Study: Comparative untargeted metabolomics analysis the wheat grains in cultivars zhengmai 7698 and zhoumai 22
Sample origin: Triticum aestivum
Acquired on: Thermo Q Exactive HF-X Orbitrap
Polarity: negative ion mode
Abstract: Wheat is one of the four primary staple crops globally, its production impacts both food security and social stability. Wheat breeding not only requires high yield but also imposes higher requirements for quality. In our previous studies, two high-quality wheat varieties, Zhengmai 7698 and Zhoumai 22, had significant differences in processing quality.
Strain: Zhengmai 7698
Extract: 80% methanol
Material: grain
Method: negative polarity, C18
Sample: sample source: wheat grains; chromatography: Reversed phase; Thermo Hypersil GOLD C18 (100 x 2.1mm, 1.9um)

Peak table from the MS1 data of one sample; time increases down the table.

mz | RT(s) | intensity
114.951 | 270 | 1.1e6
141.018 | 271 | 1.4e6
190.928 | 271 | 4.0e6
158.978 | 272 | 2.5e6
164.927 | 272 | 1.5e6
137.024 | 273 | 3.4e6
146.960 | 275 | 1.7e6
141.018 | 276 | 1.4e6
235.926 | 276 | 4.5e6
344.099 | 276 | 1.0e6
411.061 | 277 | 3.0e6
334.077 | 278 | 1.7e6
205.035 | 279 | 1.9e6
144.066 | 280 | 5.1e6
144.045 | 281 | 4.4e6
257.078 | 281 | 1.8e6
207.077 | 281 | 1.6e6
325.108 | 281 | 1.5e6
641.194 | 281 | 3.4e6
142.050 | 281 | 3.0e6
241.035 | 281 | 2.9e6
631.165 | 281 | 2.1e6
157.011 | 281 | 2.0e6
263.017 | 281 | 1.6e6
353.109 | 281 | 1.1e6
144.066 | 282 | 6.3e6
137.023 | 282 | 4.2e6
248.961 | 282 | 1.7e6
153.055 | 282 | 1.4e6
147.065 | 282 | 3.8e6
153.019 | 283 | 1.9e6
128.034 | 283 | 1.8e6
418.076 | 284 | 1.2e6
350.088 | 284 | 5.8e6
309.120 | 284 | 3.0e6
204.087 | 284 | 2.6e6
306.098 | 284 | 1.9e6
833.258 | 285 | 2.5e6
205.071 | 285 | 1.2e6
283.068 | 285 | 8.0e6
